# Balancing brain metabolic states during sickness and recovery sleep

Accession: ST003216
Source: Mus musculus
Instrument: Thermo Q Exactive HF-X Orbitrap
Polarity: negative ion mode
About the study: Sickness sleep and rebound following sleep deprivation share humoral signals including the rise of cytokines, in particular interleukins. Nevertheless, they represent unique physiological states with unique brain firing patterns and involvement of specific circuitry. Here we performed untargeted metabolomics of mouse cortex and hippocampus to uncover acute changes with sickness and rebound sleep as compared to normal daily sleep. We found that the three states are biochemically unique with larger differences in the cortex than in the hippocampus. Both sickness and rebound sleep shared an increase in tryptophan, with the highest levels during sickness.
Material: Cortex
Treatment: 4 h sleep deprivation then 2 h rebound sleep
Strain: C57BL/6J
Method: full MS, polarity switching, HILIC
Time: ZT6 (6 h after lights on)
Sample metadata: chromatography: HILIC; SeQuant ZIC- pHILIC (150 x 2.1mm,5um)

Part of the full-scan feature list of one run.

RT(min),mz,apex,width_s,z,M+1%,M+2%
13.05,73.0294,2.0e6,19,-,-,-
13.05,902.7584,3.7e5,104,1,18,-
13.05,166.0510,3.4e5,719,-,-,-
13.05,626.8402,3.1e5,19,-,-,-
13.07,101.0607,4.5e6,4,-,-,-
13.07,93.0345,4.4e6,29,-,-,-
13.07,121.0294,4.3e6,21,-,-,-
13.07,219.1754,3.6e6,27,-,-,-
13.07,87.0451,3.2e6,21,-,-,-
13.07,726.7948,2.4e6,126,-,-,-
13.07,317.8739,1.5e6,9,-,-,-
13.07,89.0244,1.0e6,8,-,-,-
13.07,801.8224,3.8e5,62,-,-,-
13.07,350.8677,3.4e5,24,-,-,-
13.09,138.0196,4.0e6,9,-,-,-
13.09,174.9689,3.1e5,15,-,-,-
13.13,889.8041,4.1e5,83,-,-,-
13.14,350.9082,4.9e5,37,-,-,-
13.14,165.0192,3.0e5,4,-,-,-
13.16,156.9610,3.7e5,7,-,-,-
13.18,129.0920,2.5e6,8,-,-,-
13.20,94.9904,3.6e6,9,-,-,-
13.20,156.9424,4.6e5,12,-,-,-
13.22,176.9607,2.4e6,11,-,-,-
13.22,174.9750,1.5e6,13,-,-,-
13.22,174.9434,3.4e5,33,-,-,-
13.22,350.9737,3.1e5,17,-,-,-
13.26,138.0196,3.9e6,9,-,-,-
13.28,94.9903,4.2e6,9,-,-,-
13.28,156.9620,4.6e5,10,-,-,-
13.29,87.0451,3.1e6,7,-,-,-
13.31,129.0921,2.6e6,15,-,-,-
13.31,96.9695,2.4e6,37,-,-,-
13.31,397.8403,4.0e5,9,-,-,-
13.33,121.0294,4.2e6,7,-,-,-
13.33,176.9607,2.4e6,12,-,-,-
13.33,234.9358,5.8e5,8,-,-,-
13.35,87.0451,3.3e6,12,-,-,-
13.35,358.9064,8.3e5,125,-,-,-
13.37,73.0295,2.1e6,11,-,-,-
13.37,112.0516,1.6e6,53,-,-,-
13.39,157.1233,4.5e6,16,-,-,-
13.39,101.0607,4.4e6,15,-,-,-
13.39,174.9525,1.8e6,33,-,-,-
13.39,174.9379,1.5e6,12,-,-,-
13.39,89.0244,1.1e6,15,-,-,-
13.39,174.9495,6.1e5,4,-,-,-
13.39,174.9633,5.8e5,8,-,-,-
13.39,350.9091,5.0e5,58,-,-,-
13.39,165.0192,4.5e5,53,-,-,-
13.39,350.8677,3.3e5,12,-,-,-
13.41,128.0353,4.3e6,11,-,-,-
13.41,138.0196,3.9e6,15,-,-,-
13.41,219.1754,3.6e6,15,-,-,-
13.44,94.9903,4.2e6,12,-,-,-
13.44,93.0345,4.0e6,10,-,-,-
13.44,156.9497,4.6e5,11,-,-,-
13.46,143.1077,3.3e6,10,-,-,-
13.46,156.9617,4.7e5,9,-,-,-
13.48,176.9358,8.9e5,106,-,-,-
13.50,128.0352,4.1e6,11,-,-,-
13.50,158.1265,5.3e5,227,-,-,-
13.50,145.0982,4.8e5,10,-,-,-
13.50,775.9024,3.4e5,8,-,-,-
13.50,350.9739,2.9e5,13,-,-,-
13.52,73.0294,1.9e6,9,1,5,-
13.52,174.9754,1.3e6,4,-,-,-
13.52,174.9362,5.2e5,7,-,-,-
13.54,174.9521,1.6e6,13,-,-,-
13.54,350.9105,4.1e5,26,-,-,-
13.56,84.0091,1.8e6,7,1,5,-
13.56,174.9385,1.2e6,7,-,-,-
13.59,219.1754,3.5e6,10,-,-,-
13.59,176.9607,2.5e6,11,-,-,-
13.59,158.9252,6.9e5,56,-,-,-
13.61,101.0607,4.3e6,8,-,-,-
13.61,138.0196,3.6e6,6,-,-,-
13.61,118.9421,1.8e6,3,-,-,-
13.61,174.9376,1.4e6,8,-,-,-
13.63,143.1076,3.1e6,4,-,-,-
13.65,128.0352,4.5e6,6,-,-,-
13.65,129.0920,2.5e6,12,-,-,-
13.65,96.9696,2.1e6,7,-,-,-
13.69,129.0920,2.5e6,15,-,-,-
13.69,166.9936,1.5e6,18,-,-,-
13.69,93.0013,9.5e5,79,-,-,-
13.71,157.1233,4.6e6,27,-,-,-
13.71,101.0607,4.4e6,6,-,-,-
13.71,93.0345,4.3e6,10,-,-,-
13.71,128.0352,4.2e6,39,-,-,-
13.71,219.1754,3.4e6,6,-,-,-
13.71,73.0294,1.8e6,8,-,-,-
13.71,414.8556,1.5e6,11,-,-,-
13.71,512.8326,6.3e5,12,-,-,-
13.72,94.9903,3.8e6,17,-,-,-
13.72,478.7907,8.2e5,8,-,-,-
13.74,138.0196,3.9e6,6,-,-,-
13.76,398.8242,3.8e6,10,-,-,-
13.76,174.9748,1.4e6,12,-,-,-
13.76,198.9085,8.3e5,9,-,-,-
13.78,238.8860,6.4e5,4,-,-,-
13.78,238.9221,4.9e5,9,-,-,-
13.78,209.8932,2.9e5,9,-,-,-
13.80,87.0451,3.2e6,11,-,-,-
13.80,132.2698,3.4e5,9,-,-,-
13.82,516.8039,3.3e5,10,-,-,-
13.84,94.9901,3.2e6,6,-,-,-
13.84,79.7154,2.9e5,10,-,-,-
13.86,78.9590,4.6e6,12,-,-,-
13.86,219.1754,3.6e6,33,-,-,-
13.86,494.8222,1.9e6,10,-,-,-
13.86,670.7868,1.2e6,10,-,-,-
13.87,101.0607,4.5e6,20,-,-,-
13.87,176.9607,2.1e6,10,-,-,-
13.87,183.1125,7.5e5,4,-,-,-
13.89,96.9695,2.2e6,13,-,-,-
13.89,112.0515,1.4e6,6,-,-,-
13.89,174.9391,1.2e6,8,-,-,-
13.89,156.9498,4.7e5,71,-,-,-
13.89,862.7828,3.2e5,13,-,-,-
13.91,166.9937,1.4e6,20,-,-,-
13.93,73.0294,2.0e6,11,-,-,-
13.93,131.0825,4.0e5,11,-,-,-
13.95,173.1044,2.6e6,12,1,8,-
13.95,174.9374,1.3e6,11,-,-,-
13.97,183.1126,1.8e6,11,-,-,-
13.97,174.9738,8.9e5,7,-,-,-
13.97,700.9972,2.9e5,12,-,-,-
13.99,138.0934,2.9e5,12,-,-,-
14.02,138.0196,4.0e6,29,-,-,-
14.02,156.9425,4.8e5,18,-,-,-
14.04,121.0294,4.4e6,40,-,-,-
14.04,87.0451,3.3e6,18,-,-,-
14.04,129.0920,2.6e6,12,-,-,-
14.04,176.9607,2.2e6,12,-,-,-
14.04,84.0090,2.0e6,29,-,-,-
14.04,174.9488,3.8e5,8,-,-,-
14.04,174.9693,3.1e5,30,-,-,-
14.06,174.9753,1.3e6,20,-,-,-
14.06,89.0244,1.1e6,43,-,-,-
14.08,143.1077,3.5e6,11,-,-,-
14.10,174.9520,1.4e6,7,-,-,-
14.10,174.9756,1.2e6,4,-,-,-
14.14,112.0515,1.4e6,60,-,-,-
14.16,94.9903,2.6e6,9,-,-,-
14.16,174.9379,1.3e6,11,-,-,-
14.16,156.9298,4.0e5,10,-,-,-
14.17,96.9695,2.1e6,16,-,-,-
14.17,73.0294,2.1e6,15,-,-,-
14.21,166.9936,1.6e6,19,-,-,-
14.21,93.0013,1.0e6,38,-,-,-
14.23,129.0920,2.6e6,15,-,-,-
14.23,158.9252,7.4e5,36,-,-,-
14.25,89.0244,8.8e5,4,-,-,-
14.27,93.0345,4.5e6,36,-,-,-
14.27,87.0451,3.3e6,9,-,-,-
14.27,156.9625,3.7e5,7,-,-,-
14.27,105.9359,3.2e5,211,-,-,-
14.27,165.0192,3.1e5,20,-,-,-
14.29,176.9607,2.1e6,4,-,-,-
14.31,115.0764,4.6e6,9,-,-,-
14.31,96.9695,1.9e6,6,-,-,-
14.31,166.9936,1.5e6,21,1,5,-
14.31,174.9522,1.4e6,22,-,-,-
14.31,174.9384,1.3e6,7,-,-,-
14.31,350.9078,4.5e5,22,-,-,-
14.32,138.0196,3.9e6,24,-,-,-
14.32,87.0451,3.3e6,11,-,-,-
14.32,174.9743,1.1e6,4,-,-,-
14.32,156.9297,4.5e5,6,-,-,-
14.32,889.8049,3.5e5,33,-,-,-
14.32,350.8676,3.1e5,9,-,-,-
14.36,174.9367,9.3e5,4,-,-,-
14.36,106.0410,4.5e5,7,-,-,-
14.36,156.9615,3.7e5,6,-,-,-
14.38,129.0920,2.6e6,3,-,-,-
14.38,174.9530,1.6e6,9,-,-,-
14.38,156.9479,1.5e6,6,-,-,-
14.38,174.9757,1.2e6,6,-,-,-
14.40,84.0091,1.5e6,8,-,-,-
14.42,93.0345,4.4e6,16,-,-,-
14.42,121.0294,4.2e6,6,-,-,-
14.42,129.0920,2.5e6,22,-,-,-
14.42,73.0294,1.9e6,15,-,-,-
14.42,174.9614,1.0e6,6,-,-,-
14.44,143.1076,3.4e6,13,-,-,-
14.44,174.9521,1.4e6,25,-,-,-
14.44,350.9083,4.1e5,31,-,-,-
14.46,174.9743,1.1e6,4,-,-,-
14.46,534.8706,3.5e5,105,-,-,-
14.47,176.9607,2.2e6,15,-,-,-
14.47,89.0244,9.4e5,16,-,-,-
14.49,78.9590,4.4e6,10,-,-,-
14.49,121.0294,4.2e6,4,-,-,-
14.49,550.8305,8.2e5,112,1,8,-
14.49,174.9635,4.6e5,9,-,-,-
14.49,156.9615,3.9e5,6,-,-,-
14.51,174.9757,1.2e6,6,-,-,-
14.53,174.9432,3.2e5,19,-,-,-
14.53,174.9695,3.0e5,36,-,-,-
14.55,93.0013,1.0e6,10,-,-,-
14.57,174.9383,1.2e6,7,-,-,-
14.59,96.9695,2.0e6,30,-,-,-
14.59,174.9743,1.1e6,4,-,-,-
14.61,174.9368,9.2e5,12,-,-,-
14.62,101.0607,4.3e6,22,-,-,-
14.62,143.1076,3.3e6,7,-,-,-
14.62,94.9904,2.9e6,6,-,-,-
14.62,73.0294,2.0e6,16,-,-,-
14.64,121.0294,4.5e6,38,-,-,-
14.64,87.0451,3.2e6,10,-,-,-
14.66,176.9607,2.1e6,19,-,-,-
14.66,93.0013,8.7e5,9,-,-,-
14.66,106.0410,3.4e5,6,-,-,-
14.68,138.0196,3.9e6,11,-,-,-
14.68,350.9093,3.9e5,33,-,-,-
14.70,89.0244,9.4e5,12,-,-,-
14.70,256.8713,3.3e5,5,-,-,-
14.70,403.8320,2.9e5,7,-,-,-
14.72,129.0920,2.4e6,6,-,-,-
14.72,156.9422,4.0e5,17,-,-,-
14.74,87.0451,3.2e6,10,-,-,-
14.77,174.9426,3.4e5,4,-,-,-
14.79,238.8917,3.4e6,57,-,-,-
14.79,143.1076,3.4e6,12,-,-,-
14.79,151.0400,8.2e5,354,-,-,-
14.79,156.9297,3.9e5,7,-,-,-
14.81,84.0091,1.8e6,7,-,-,-
14.85,219.1754,3.7e6,33,-,-,-
14.85,176.9607,2.2e6,16,-,-,-
14.85,196.9386,1.4e6,114,-,-,-
14.85,374.8662,8.1e5,114,-,-,-
14.85,244.9081,3.0e5,218,-,-,-
14.87,128.0352,4.4e6,49,-,-,-
14.89,129.0920,2.6e6,22,-,-,-
14.90,78.9590,3.9e6,8,-,-,-
14.90,138.0196,3.9e6,11,-,-,-
14.90,73.0294,2.0e6,6,-,-,-
14.90,174.9601,9.9e5,49,-,-,-
14.90,89.0244,9.4e5,8,1,5,8
14.96,174.9754,1.1e6,11,-,-,-
14.96,350.9086,3.7e5,25,-,-,-
14.98,84.0090,2.1e6,11,-,-,-
14.98,176.9607,2.0e6,13,-,-,-
14.98,156.9622,3.7e5,6,-,-,-
15.00,87.0451,3.3e6,11,-,-,-
15.00,156.9426,3.7e5,30,-,-,-
15.02,101.0607,4.3e6,16,-,-,-
15.02,156.9425,4.0e5,17,-,-,-
15.04,115.0400,9.2e5,28,-,-,-
15.07,138.0196,4.2e6,8,-,-,-
15.07,143.1076,3.4e6,8,-,-,-
15.11,112.0516,1.3e6,15,-,-,-
15.13,93.0345,4.3e6,8,-,-,-
15.13,219.1753,3.4e6,6,-,-,-
15.13,129.0920,2.5e6,3,-,-,-
15.15,78.9590,3.8e6,10,-,-,-
15.15,87.0451,3.3e6,19,-,-,-
15.15,171.1391,1.7e6,61,-,-,-
15.15,350.9082,3.9e5,38,-,-,-
15.17,84.0090,2.0e6,8,-,-,-
15.17,93.0013,1.1e6,27,-,-,-
15.17,112.9855,6.6e5,295,-,-,-
15.17,156.9424,3.8e5,13,-,-,-
15.17,156.9429,3.2e5,9,-,-,-
15.20,106.0410,6.0e5,7,-,-,-
15.24,143.1077,3.5e6,15,-,-,-
15.24,166.9936,1.6e6,15,-,-,-
15.24,112.0516,1.3e6,7,-,-,-
15.24,156.9305,3.8e5,18,-,-,-
15.26,138.0196,4.0e6,9,-,-,-
15.26,94.9903,2.7e6,11,-,-,-
15.26,176.9607,2.0e6,12,-,-,-
15.26,174.9374,1.2e6,6,-,-,-
15.28,129.0920,2.6e6,9,-,-,-
15.30,174.9747,1.1e6,6,-,-,-
15.32,84.0090,2.1e6,15,-,-,-
15.34,174.9382,1.1e6,5,-,-,-
15.35,78.9590,3.9e6,16,-,-,-
15.35,196.9385,1.4e6,20,-,-,-
15.35,112.0516,1.4e6,26,-,-,-
15.35,174.9521,1.3e6,22,-,-,-
15.35,174.9771,4.4e5,7,-,-,-
15.37,138.0196,3.8e6,4,-,-,-
15.37,94.9904,2.6e6,4,-,-,-
15.37,129.0920,2.5e6,6,-,-,-
15.37,89.0244,9.6e5,24,-,-,-
15.37,174.9636,4.5e5,15,-,-,-
15.39,106.0410,3.4e5,8,-,-,-
15.41,166.9936,1.5e6,6,-,-,-
15.41,156.9618,3.4e5,20,-,-,-
15.43,101.0607,4.5e6,8,-,-,-
15.43,138.0196,4.0e6,9,-,-,-
15.43,219.1754,3.6e6,81,-,-,-
15.43,129.0920,2.5e6,7,-,-,-
15.43,89.0244,1.0e6,11,-,-,-
15.43,87.7320,3.5e5,23,-,-,-
15.45,176.9607,1.9e6,5,-,-,-
15.45,392.8769,1.4e6,230,1,3,-
15.50,143.1077,3.5e6,19,-,-,-
15.50,87.0451,3.3e6,32,-,-,-
15.50,94.9903,2.8e6,10,1,2,-
15.50,73.0294,2.0e6,12,-,-,-
15.50,93.0012,9.3e5,7,-,-,-
15.52,78.9590,4.0e6,7,-,-,-
15.52,196.9385,1.6e6,8,-,-,-
15.52,134.0471,6.6e5,245,-,-,-
15.56,350.9087,3.8e5,23,-,-,-
15.56,158.9253,3.4e5,24,-,-,-
15.58,174.9746,9.5e5,5,-,-,-
15.58,156.9613,3.0e5,6,-,-,-
15.60,115.0764,4.5e6,12,-,-,-
15.60,138.0196,3.9e6,5,-,-,-
15.60,78.9590,3.5e6,7,-,-,-
15.60,94.9903,2.8e6,18,-,-,-
15.60,252.9340,4.2e5,231,-,-,-
15.60,156.9499,3.9e5,16,-,-,-
15.62,93.0345,4.5e6,55,-,-,-
15.62,121.0294,4.4e6,41,-,-,-
15.62,96.9696,1.9e6,48,-,-,-
15.62,171.1391,1.6e6,15,-,-,-
15.62,135.9450,3.8e5,36,-,-,-
15.64,166.9936,1.5e6,56,-,-,-
15.65,84.0091,1.9e6,12,-,-,-
15.65,73.0295,1.9e6,5,-,-,-
15.65,93.0013,1.1e6,9,-,-,-
15.65,156.9424,4.2e5,24,-,-,-
15.67,129.0920,2.4e6,11,-,-,-
15.67,176.9608,1.7e6,15,-,-,-
15.69,78.9590,3.4e6,25,-,-,-
15.69,100.9855,4.7e5,6,-,-,-
15.69,801.8234,4.6e5,20,-,-,-
15.71,138.0196,3.7e6,8,-,-,-
15.71,174.9386,9.1e5,8,-,-,-
15.71,724.8325,7.7e5,8,-,-,-
15.73,548.8669,3.6e6,10,1,3,4
15.75,746.8144,7.5e5,7,-,-,-
15.75,636.8495,3.4e5,6,-,-,-
15.77,143.1077,3.3e6,47,-,-,-
15.77,129.0921,2.6e6,62,-,-,-
15.77,570.8489,2.1e6,7,1,5,-
15.77,236.9311,1.6e6,5,-,-,-
15.77,768.7961,5.7e5,6,-,-,-
15.77,647.8402,4.2e5,6,-,-,-
15.77,658.8317,3.9e5,5,-,-,-
15.77,559.8579,3.4e5,5,-,-,-
15.79,394.8844,3.7e6,7,1,2,2
15.79,592.8310,1.9e6,7,-,-,-
15.79,234.9234,9.6e5,116,-,-,-
15.79,790.7782,4.2e5,5,-,-,-
15.79,757.8048,3.4e5,5,-,-,-
15.79,669.8229,3.0e5,6,-,-,-
15.81,416.8666,4.3e6,7,1,3,-
15.81,138.0196,3.5e6,8,-,-,-
15.81,614.8130,1.4e6,6,-,-,-
15.81,636.7952,1.3e6,6,-,-,-
15.81,427.8575,1.0e6,6,-,-,-
15.81,834.7420,3.3e5,5,-,-,-
15.81,713.7868,3.1e5,5,-,-,-
15.82,438.8485,2.6e6,7,-,-,-
15.82,460.8307,1.9e6,6,-,-,-
15.82,392.8579,1.0e6,7,-,-,-
15.82,548.8129,7.5e5,5,-,-,-
15.82,537.8219,6.9e5,6,-,-,-
15.82,680.7592,6.6e5,6,-,-,-
15.82,359.8719,6.5e5,6,-,-,-
15.82,570.7949,6.3e5,6,-,-,-
15.82,478.8411,5.8e5,8,-,-,-
15.82,559.8038,5.3e5,5,-,-,-
15.82,581.7860,4.8e5,5,-,-,-
15.82,328.8845,4.8e5,5,-,-,-
15.82,339.8754,4.5e5,6,-,-,-
15.82,647.7864,4.2e5,5,-,-,-
15.82,350.8663,3.6e5,6,-,-,-
15.82,317.8934,3.3e5,6,-,-,-
15.84,258.9131,4.4e6,9,-,-,-
15.84,403.8487,9.7e5,5,-,-,-
15.84,414.8397,7.7e5,6,-,-,-
15.84,535.7950,7.1e5,6,-,-,-
15.84,291.8991,7.1e5,6,-,-,-
15.84,482.8126,6.2e5,5,-,-,-
15.84,471.8216,6.2e5,6,-,-,-
15.84,588.7775,5.9e5,7,-,-,-
15.84,566.7950,5.2e5,8,-,-,-
15.84,544.8132,5.1e5,8,-,-,-
15.84,702.7414,5.0e5,6,-,-,-
15.84,500.8232,4.9e5,8,-,-,-
15.84,592.7768,4.3e5,5,-,-,-
15.84,524.8040,4.2e5,6,-,-,-
15.84,603.7681,3.9e5,5,-,-,-
15.84,412.8542,3.5e5,7,-,-,-
15.84,423.8451,3.4e5,6,-,-,-
15.84,656.7503,3.3e5,6,-,-,-
15.86,166.9574,4.0e6,5,-,-,-
15.86,324.8849,2.3e6,18,-,-,-
15.86,346.8668,1.7e6,8,-,-,-
15.86,388.8581,1.3e6,8,-,-,-
15.86,335.8759,1.0e6,8,-,-,-
15.86,467.8218,9.3e5,7,-,-,-
15.86,456.8311,8.3e5,6,-,-,-
